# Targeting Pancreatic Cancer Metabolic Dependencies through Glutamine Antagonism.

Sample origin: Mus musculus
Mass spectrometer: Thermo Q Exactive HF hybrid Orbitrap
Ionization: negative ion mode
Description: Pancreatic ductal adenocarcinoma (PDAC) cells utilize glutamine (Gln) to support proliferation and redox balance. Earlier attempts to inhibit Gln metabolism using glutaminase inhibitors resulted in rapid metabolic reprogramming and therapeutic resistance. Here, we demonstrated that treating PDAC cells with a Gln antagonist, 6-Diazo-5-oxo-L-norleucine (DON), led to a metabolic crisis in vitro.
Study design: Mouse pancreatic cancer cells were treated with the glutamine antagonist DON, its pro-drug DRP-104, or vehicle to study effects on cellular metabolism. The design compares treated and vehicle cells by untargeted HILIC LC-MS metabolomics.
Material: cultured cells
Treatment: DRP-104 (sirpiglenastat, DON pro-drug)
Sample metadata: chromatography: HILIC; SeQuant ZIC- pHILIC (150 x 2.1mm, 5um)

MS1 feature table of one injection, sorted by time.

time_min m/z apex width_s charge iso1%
22.21 78.966 3.3e4 359 - -
22.21 121.923 2.9e4 15 - -
22.23 91.036 4.3e4 6 - -
22.23 154.981 2.7e4 6 - -
22.26 94.963 1.2e5 8 - -
22.33 174.946 4.6e4 10 - -
22.33 233.923 3.3e4 327 - -
22.35 94.991 1.9e5 15 - -
22.35 94.996 1.3e5 15 - -
22.35 172.999 6.8e4 8 - -
22.35 91.037 4.9e4 14 - -
22.35 128.036 4.1e4 16 - -
22.35 154.981 3.2e4 14 - -
22.35 76.981 3.1e4 14 - -
22.35 166.092 3.1e4 14 - -
22.40 134.864 4.2e4 21 - -
22.40 111.007 2.7e4 98 - -
22.42 132.867 6.2e4 143 - -
22.42 128.035 4.9e4 88 - -
22.42 93.018 4.2e4 22 - -
22.44 139.006 1.4e5 56 - -
22.44 94.997 1.3e5 14 - -
22.44 292.891 4.5e4 159 - -
22.46 121.921 2.8e4 18 - -
22.51 167.057 3.2e4 45 - -
22.55 94.963 1.3e5 19 - -
22.55 172.915 6.5e4 24 - -
22.55 155.946 6.1e4 29 - -
22.55 127.982 5.0e4 24 - -
22.55 91.005 4.9e4 24 - -
22.55 166.014 3.2e4 24 - -
22.55 76.957 3.0e4 24 - -
22.55 154.911 3.0e4 24 - -
22.57 170.020 3.8e4 61 - -
22.60 156.943 3.4e4 91 - -
22.62 158.943 5.2e4 34 - -
22.67 174.954 1.4e5 193 - -
22.67 94.996 1.2e5 18 - -
22.69 134.864 3.5e4 38 - -
22.76 121.922 2.9e4 9 - -
22.78 94.963 1.0e5 5 - -
22.82 91.037 4.9e4 11 - -
22.85 328.924 5.0e4 158 - -
22.85 170.020 3.0e4 16 - -
22.89 167.057 2.9e4 12 - -
22.91 114.935 1.7e5 18 - -
22.94 155.946 5.8e4 57 - -
22.94 179.055 2.9e4 38 - -
22.96 96.976 1.5e5 386 - -
22.96 94.996 1.2e5 23 - -
22.96 172.998 6.5e4 12 - -
22.96 128.036 3.8e4 19 - -
22.96 250.947 3.0e4 164 - -
22.96 170.020 2.8e4 34 - -
22.98 94.962 6.2e4 5 - -
22.98 166.092 3.2e4 22 - -
23.00 406.901 6.4e4 232 1 25
23.00 158.943 4.0e4 35 - -
23.00 121.920 2.7e4 9 - -
23.03 172.917 6.2e4 18 - -
23.03 91.006 4.9e4 18 - -
23.03 127.983 4.7e4 16 - -
23.03 166.015 3.1e4 16 - -
23.03 76.957 3.0e4 18 - -
23.03 154.912 2.9e4 18 - -
23.07 91.037 5.0e4 26 - -
23.07 76.981 3.2e4 26 - -
23.07 167.057 3.1e4 19 - -
23.14 94.963 1.2e5 23 - -
23.14 172.915 5.7e4 8 - -
23.14 91.005 4.9e4 8 - -
23.14 127.982 4.5e4 8 - -
23.14 166.014 3.0e4 12 - -
23.14 76.956 2.9e4 8 - -
23.14 179.055 2.7e4 27 - -
23.14 154.911 2.6e4 8 - -
23.16 134.972 4.4e4 185 - -
23.21 314.885 3.5e4 173 - -
23.21 121.922 2.7e4 9 - -
23.23 139.006 1.0e5 12 - -
23.23 158.943 4.2e4 39 - -
23.25 114.935 1.8e5 27 - -
23.25 172.917 5.9e4 12 - -
23.25 91.005 5.0e4 12 - -
23.25 127.983 4.3e4 12 - -
23.25 76.957 2.9e4 12 - -
23.28 165.018 7.3e4 50 - -
23.28 168.049 3.2e4 80 - -
23.28 254.918 2.7e4 141 - -
23.30 167.057 2.8e4 23 - -
23.34 172.999 5.7e4 12 - -
23.34 76.981 3.0e4 9 - -
23.34 166.093 2.9e4 12 - -
23.39 94.996 1.2e5 16 - -
23.39 172.915 5.2e4 5 - -
23.41 94.962 1.0e5 5 - -
23.41 172.997 5.1e4 12 - -
23.41 91.005 4.9e4 7 - -
23.41 127.982 3.7e4 10 - -
23.41 76.956 2.9e4 8 - -
23.41 166.014 2.7e4 10 - -
23.43 174.946 3.0e4 22 - -
23.46 94.996 1.2e5 5 - -
23.46 77.968 4.4e4 304 - -
23.48 172.999 5.8e4 16 - -
23.52 94.963 1.2e5 6 - -
23.52 139.006 1.1e5 21 - -
23.52 121.923 2.9e4 10 - -
23.57 205.831 7.7e4 280 - -
23.62 114.935 1.9e5 24 - -
23.62 121.028 2.9e4 11 - -
23.64 155.946 4.4e4 29 - -
23.66 94.963 1.2e5 16 - -
23.66 165.018 6.0e4 34 - -
23.69 172.916 5.7e4 25 - -
23.69 91.005 5.4e4 23 - -
23.69 127.983 4.2e4 25 - -
23.69 244.905 3.8e4 211 - -
23.69 166.015 3.2e4 40 - -
23.69 76.957 3.0e4 23 - -
23.69 121.924 2.9e4 19 - -
23.69 154.912 2.7e4 38 - -
23.71 93.018 4.4e4 81 - -
23.73 170.020 2.8e4 50 - -
23.75 169.097 7.1e4 90 - -
23.75 134.864 3.4e4 12 - -
23.78 312.010 3.9e4 216 - -
23.82 128.035 3.6e4 57 - -
23.84 94.996 1.2e5 9 - -
23.84 139.006 7.6e4 11 - -
23.84 166.092 3.1e4 45 - -
23.84 76.981 3.0e4 35 - -
23.86 158.943 3.8e4 23 - -
23.89 167.057 3.1e4 34 - -
23.89 170.020 2.8e4 27 - -
23.91 155.946 3.9e4 36 - -
23.91 264.908 3.5e4 98 - -
23.91 121.925 2.9e4 8 - -
24.00 165.019 3.8e4 28 - -
24.00 134.864 3.6e4 41 - -
24.02 114.935 1.5e5 10 - -
24.02 91.005 5.0e4 16 - -
24.07 91.006 4.7e4 19 - -
24.07 167.057 3.1e4 51 - -
24.11 94.996 1.1e5 26 - -
24.11 170.020 2.8e4 23 - -
24.14 146.965 3.4e4 19 - -
24.16 370.871 2.7e4 38 - -
24.18 139.006 5.5e4 18 - -
24.18 155.946 2.7e4 9 - -
24.20 166.014 3.1e4 20 - -
24.20 304.900 3.0e4 44 - -
24.23 94.963 1.1e5 23 - -
24.25 114.935 1.7e5 31 - -
24.29 203.833 6.7e4 284 - -
24.29 436.843 2.8e4 34 - -
24.34 132.867 5.5e4 19 - -
24.37 89.042 1.2e5 308 - -
24.44 94.962 7.9e4 23 - -
24.44 78.019 2.7e4 7 - -
24.46 94.997 5.9e4 11 - -
24.46 127.896 3.8e4 36 - -
24.48 91.005 7.6e4 29 - -
24.48 120.971 3.3e4 25 - -
24.51 215.837 5.3e4 57 - -
24.51 184.922 2.9e4 8 - -
24.54 244.905 3.2e4 8 - -
24.54 121.880 3.1e4 5 - -
24.54 200.957 3.1e4 6 - -
24.57 93.033 4.1e4 7 - -
24.64 78.039 1.2e5 12 - -
24.64 80.023 6.9e4 16 - -
24.64 162.987 5.6e4 36 - -
24.67 78.006 1.8e5 21 - -
24.67 124.970 1.6e5 38 - -
24.67 78.037 1.5e5 21 - -
24.67 313.917 1.3e5 25 - -
24.67 166.995 1.2e5 34 - -
24.67 78.016 1.2e5 22 - -
24.67 207.953 1.1e5 25 - -
24.67 185.975 1.1e5 18 - -
24.67 121.928 1.1e5 14 - -
24.67 256.926 1.1e5 25 - -
24.67 121.926 1.1e5 31 - -
24.67 78.004 7.4e4 14 - -
24.67 121.904 6.1e4 15 - -
24.69 121.901 1.8e5 10 - -
24.69 78.006 1.7e5 20 - -
24.69 78.051 1.7e5 19 - -
24.69 121.936 1.1e5 25 - -
24.69 78.014 1.0e5 25 - -
24.69 520.844 1.0e5 31 - -
24.69 93.758 9.7e4 31 - -
24.69 352.861 9.7e4 27 - -
24.69 121.940 8.6e4 12 - -
24.69 77.984 5.8e4 23 - -
24.73 683.438 1.9e5 14 - -
24.73 183.983 1.4e5 12 - -
24.73 970.676 1.3e5 17 - -
24.73 286.890 1.3e5 14 - -
